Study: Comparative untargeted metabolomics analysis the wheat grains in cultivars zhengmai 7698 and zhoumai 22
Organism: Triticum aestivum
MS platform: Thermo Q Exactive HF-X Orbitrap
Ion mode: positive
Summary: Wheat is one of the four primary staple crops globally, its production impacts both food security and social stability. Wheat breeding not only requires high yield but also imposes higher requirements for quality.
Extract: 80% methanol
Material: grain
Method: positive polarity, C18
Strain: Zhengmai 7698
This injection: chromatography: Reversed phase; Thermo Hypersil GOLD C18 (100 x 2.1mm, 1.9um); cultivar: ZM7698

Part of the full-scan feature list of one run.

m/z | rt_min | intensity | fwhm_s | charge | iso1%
104.1073 | 9.63 | 2.0e7 | 7 | - | -
478.3288 | 9.63 | 2.0e7 | 5 | 1 | 24
515.3128 | 9.63 | 1.7e7 | 4 | 2 | 62
526.3036 | 9.63 | 9.4e6 | 4 | 2 | 40
557.5009 | 9.63 | 8.1e6 | 4 | 1 | 43
790.5577 | 9.63 | 5.4e6 | 14 | - | -
564.3140 | 9.63 | 4.3e6 | 8 | - | -
518.8218 | 9.63 | 3.8e6 | 2 | - | -
401.2658 | 9.64 | 2.1e7 | 5 | 1 | 33
256.3096 | 9.64 | 1.6e7 | 2 | - | -
737.9523 | 9.64 | 5.3e6 | 9 | 2 | 112
765.9873 | 9.64 | 5.2e6 | 2 | 2 | 64
716.2663 | 9.64 | 4.5e6 | 8 | - | -
257.2459 | 9.65 | 8.2e6 | 5 | - | -
388.2905 | 9.65 | 8.0e6 | 8 | - | -
402.2975 | 9.65 | 7.5e6 | 4 | - | -
346.2328 | 9.65 | 2.0e7 | 7 | 1 | 25
993.6785 | 9.65 | 1.2e7 | 4 | - | -
294.2196 | 9.65 | 8.0e6 | 7 | - | -
319.2718 | 9.65 | 6.5e6 | 5 | - | -
790.2702 | 9.65 | 6.0e6 | 8 | - | -
326.2363 | 9.65 | 5.0e6 | 7 | - | -
536.5235 | 9.65 | 5.0e6 | 6 | - | -
611.4444 | 9.65 | 4.3e6 | 4 | - | -
791.5605 | 9.65 | 3.7e6 | 3 | - | -
221.6117 | 9.66 | 1.5e7 | 8 | - | -
522.9029 | 9.66 | 1.3e7 | 4 | 2 | 50
200.2010 | 9.66 | 5.8e6 | 4 | - | -
1196.8753 | 9.66 | 4.1e6 | 6 | - | -
257.3598 | 9.66 | 9.0e6 | 3 | - | -
221.6064 | 9.66 | 8.4e6 | 3 | - | -
356.2645 | 9.66 | 7.4e6 | 7 | - | -
254.2482 | 9.66 | 6.6e6 | 6 | - | -
617.9152 | 9.66 | 5.3e6 | 7 | - | -
388.2139 | 9.66 | 4.1e6 | 8 | - | -
402.8649 | 9.67 | 2.0e7 | 4 | 2 | 48
530.4931 | 9.67 | 1.3e7 | 3 | 2 | 83
255.1730 | 9.67 | 7.4e6 | 3 | - | -
356.1878 | 9.67 | 4.9e6 | 6 | - | -
274.2740 | 9.67 | 4.8e6 | 4 | - | -
262.2714 | 9.67 | 4.6e6 | 5 | - | -
116.1072 | 9.67 | 4.5e6 | 4 | - | -
503.4431 | 9.67 | 3.5e6 | 11 | - | -
761.5554 | 9.67 | 3.5e6 | 16 | - | -
275.2375 | 9.67 | 1.3e7 | 5 | 2 | 54
776.5705 | 9.67 | 7.0e6 | 11 | - | -
358.2261 | 9.67 | 6.5e6 | 8 | - | -
297.2900 | 9.67 | 6.1e6 | 6 | - | -
850.7276 | 9.67 | 6.1e6 | 3 | - | -
256.0068 | 9.67 | 5.6e6 | 3 | - | -
600.5065 | 9.68 | 1.3e7 | 19 | - | -
497.3648 | 9.68 | 4.4e6 | 4 | - | -
618.4162 | 9.68 | 4.1e6 | 4 | - | -
579.4939 | 9.68 | 4.0e6 | 4 | - | -
257.2504 | 9.68 | 2.5e7 | 5 | - | -
408.2029 | 9.68 | 9.7e6 | 8 | - | -
300.9648 | 9.68 | 7.3e6 | 6 | - | -
281.2545 | 9.68 | 6.9e6 | 5 | - | -
288.2893 | 9.69 | 1.0e7 | 6 | - | -
256.0074 | 9.69 | 6.1e6 | 3 | - | -
203.0527 | 9.69 | 5.2e6 | 22 | - | -
432.7850 | 9.69 | 4.8e6 | 5 | - | -
186.1855 | 9.69 | 4.0e6 | 5 | - | -
389.2925 | 9.69 | 3.8e6 | 3 | - | -
256.5164 | 9.69 | 3.5e6 | 6 | - | -
531.3870 | 9.69 | 3.5e6 | 8 | - | -
278.2829 | 9.70 | 1.8e7 | 2 | - | -
278.2685 | 9.70 | 1.7e7 | 7 | - | -
278.2171 | 9.70 | 1.1e7 | 4 | - | -
376.3182 | 9.70 | 7.6e6 | 6 | - | -
276.6519 | 9.70 | 4.1e6 | 6 | - | -
760.4856 | 9.70 | 4.1e6 | 7 | - | -
772.5493 | 9.70 | 3.2e6 | 7 | - | -
608.5223 | 9.71 | 1.5e7 | 5 | 1 | 46
279.2336 | 9.71 | 1.2e7 | 4 | - | -
362.3390 | 9.72 | 1.4e7 | 6 | - | -
323.1956 | 9.72 | 1.3e7 | 4 | 1 | 22
427.3029 | 9.72 | 1.2e7 | 6 | 1 | 27
782.6532 | 9.72 | 8.8e6 | 8 | - | -
545.4021 | 9.72 | 5.8e6 | 10 | - | -
757.5561 | 9.72 | 5.0e6 | 27 | - | -
518.3670 | 9.72 | 4.8e6 | 3 | - | -
744.5531 | 9.73 | 2.2e7 | 25 | 1 | 46
340.3575 | 9.73 | 1.7e7 | 9 | 1 | 23
782.4836 | 9.73 | 6.4e6 | 5 | - | -
301.2141 | 9.73 | 5.1e6 | 3 | - | -
589.4285 | 9.73 | 5.0e6 | 10 | - | -
759.5721 | 9.74 | 2.0e7 | 30 | - | -
163.0130 | 9.75 | 9.1e6 | 9 | - | -
107.0643 | 9.76 | 1.8e7 | 19 | - | -
107.1758 | 9.76 | 1.1e7 | 9 | - | -
1031.5874 | 9.76 | 9.1e6 | 9 | 1 | 62
342.1156 | 9.76 | 6.6e6 | 8 | - | -
817.5429 | 9.76 | 6.1e6 | 5 | 1 | 60
227.1154 | 9.76 | 6.0e6 | 13 | - | -
979.5749 | 9.76 | 5.0e6 | 7 | 1 | 68
151.0052 | 9.76 | 4.6e6 | 7 | - | -
482.2978 | 9.76 | 3.9e6 | 6 | - | -
385.1782 | 9.76 | 3.5e6 | 6 | - | -
569.3807 | 9.76 | 3.2e6 | 6 | - | -
490.2867 | 9.77 | 2.1e7 | 7 | 2 | 63
288.9216 | 9.77 | 1.5e7 | 12 | - | -
107.0667 | 9.77 | 1.4e7 | 8 | - | -
958.6455 | 9.77 | 1.1e7 | 19 | 1 | 62
501.3758 | 9.77 | 8.0e6 | 10 | - | -
782.6361 | 9.77 | 5.6e6 | 5 | - | -
1025.5707 | 9.77 | 4.5e6 | 8 | 1 | 58
485.3599 | 9.77 | 3.8e6 | 6 | - | -
172.0944 | 9.77 | 3.8e6 | 8 | - | -
633.4545 | 9.77 | 3.7e6 | 9 | - | -
201.0734 | 9.77 | 3.5e6 | 7 | - | -
185.0422 | 9.77 | 3.4e6 | 9 | - | -
940.5250 | 9.77 | 3.3e6 | 6 | 1 | 71
780.5500 | 9.78 | 1.7e7 | 7 | - | -
158.9641 | 9.78 | 1.2e7 | 9 | - | -
413.3235 | 9.78 | 1.0e7 | 9 | - | -
766.5355 | 9.78 | 9.1e6 | 7 | 1 | 47
220.9347 | 9.78 | 8.8e6 | 6 | - | -
141.0310 | 9.78 | 8.7e6 | 9 | - | -
362.9260 | 9.78 | 7.9e6 | 7 | - | -
164.9845 | 9.78 | 7.6e6 | 7 | - | -
181.0383 | 9.78 | 7.5e6 | 5 | - | -
745.4774 | 9.78 | 6.7e6 | 7 | - | -
397.2923 | 9.78 | 6.7e6 | 4 | - | -
413.2658 | 9.78 | 6.3e6 | 11 | - | -
754.5373 | 9.78 | 5.9e6 | 13 | 1 | 49
197.0786 | 9.78 | 5.4e6 | 8 | - | -
463.3180 | 9.78 | 5.3e6 | 6 | - | -
111.0208 | 9.78 | 4.8e6 | 9 | - | -
551.5033 | 9.78 | 4.3e6 | 7 | - | -
133.0025 | 9.78 | 4.2e6 | 7 | - | -
778.5346 | 9.78 | 3.6e6 | 6 | - | -
543.3249 | 9.78 | 3.4e6 | 6 | - | -
163.0389 | 9.78 | 3.4e6 | 5 | - | -
165.0608 | 9.78 | 3.4e6 | 5 | - | -
866.5212 | 9.78 | 3.3e6 | 5 | - | -
578.5116 | 9.78 | 3.3e6 | 4 | - | -
326.3052 | 9.79 | 1.5e7 | 6 | 1 | 24
851.5487 | 9.79 | 7.3e6 | 7 | 1 | 43
868.5301 | 9.79 | 7.2e6 | 5 | 1 | 53
369.2974 | 9.79 | 7.2e6 | 7 | - | -
135.0326 | 9.79 | 6.0e6 | 6 | - | -
118.9792 | 9.79 | 5.8e6 | 9 | - | -
183.0629 | 9.79 | 5.7e6 | 10 | - | -
424.8964 | 9.79 | 4.7e6 | 9 | - | -
294.9387 | 9.79 | 4.6e6 | 7 | - | -
566.8881 | 9.79 | 4.2e6 | 6 | - | -
356.9093 | 9.79 | 4.0e6 | 6 | - | -
167.0228 | 9.79 | 3.9e6 | 8 | - | -
587.5480 | 9.79 | 3.8e6 | 6 | 1 | 61
479.3133 | 9.79 | 3.7e6 | 4 | - | -
302.1445 | 9.79 | 3.3e6 | 7 | - | -
430.9137 | 9.80 | 1.1e7 | 10 | - | -
393.2972 | 9.80 | 1.0e7 | 8 | 1 | 27
560.5203 | 9.80 | 7.1e6 | 6 | - | -
411.2633 | 9.80 | 5.7e6 | 5 | 2 | 65
311.2188 | 9.80 | 5.6e6 | 9 | - | -
498.9009 | 9.80 | 5.5e6 | 7 | - | -
635.4640 | 9.80 | 3.9e6 | 6 | - | -
629.5103 | 9.80 | 3.6e6 | 6 | - | -
409.1617 | 9.80 | 3.5e6 | 4 | - | -
595.2850 | 9.80 | 1.3e7 | 7 | - | -
457.3495 | 9.80 | 1.2e7 | 9 | 1 | 27
617.2674 | 9.80 | 9.8e6 | 5 | 1 | 34
299.1957 | 9.80 | 9.5e6 | 3 | - | -
429.3725 | 9.80 | 9.1e6 | 5 | - | -
846.5492 | 9.80 | 5.1e6 | 4 | - | -
430.3759 | 9.80 | 4.8e6 | 3 | - | -
653.4746 | 9.80 | 3.6e6 | 5 | - | -
325.2712 | 9.80 | 3.6e6 | 6 | - | -
537.5353 | 9.81 | 1.8e7 | 5 | 1 | 46
399.2593 | 9.81 | 7.7e6 | 5 | - | -
437.2188 | 9.81 | 7.4e6 | 4 | - | -
483.2240 | 9.81 | 6.8e6 | 2 | - | -
382.2803 | 9.81 | 6.8e6 | 3 | - | -
348.3109 | 9.81 | 5.9e6 | 3 | - | -
375.2480 | 9.81 | 5.5e6 | 4 | - | -
359.2466 | 9.81 | 5.2e6 | 3 | - | -
490.8933 | 9.82 | 1.8e7 | 4 | - | -
325.7551 | 9.82 | 1.8e7 | 4 | 2 | 60
350.2573 | 9.82 | 1.5e7 | 4 | - | -
696.5087 | 9.82 | 1.3e7 | 4 | 1 | 62
356.2746 | 9.82 | 1.2e7 | 6 | - | -
239.2369 | 9.82 | 9.2e6 | 5 | - | -
352.2523 | 9.82 | 8.2e6 | 4 | - | -
683.5433 | 9.83 | 1.8e7 | 5 | - | -
327.2207 | 9.83 | 8.5e6 | 4 | - | -
505.2060 | 9.83 | 4.6e6 | 3 | - | -
271.2631 | 9.84 | 1.2e7 | 4 | - | -
281.9830 | 9.84 | 1.1e7 | 5 | - | -
282.5711 | 9.84 | 9.0e6 | 3 | - | -
612.3248 | 9.84 | 8.1e6 | 4 | - | -
304.5883 | 9.84 | 5.8e6 | 3 | - | -
1303.9172 | 9.85 | 2.6e7 | 6 | 1 | 76
491.3949 | 9.85 | 1.2e7 | 3 | - | -
139.1117 | 9.85 | 2.0e7 | 7 | - | -
303.9296 | 9.85 | 7.9e6 | 5 | - | -
282.5791 | 9.85 | 6.6e6 | 2 | - | -
421.3077 | 9.85 | 6.2e6 | 3 | - | -
607.0265 | 9.86 | 2.2e7 | 4 | 2 | 77
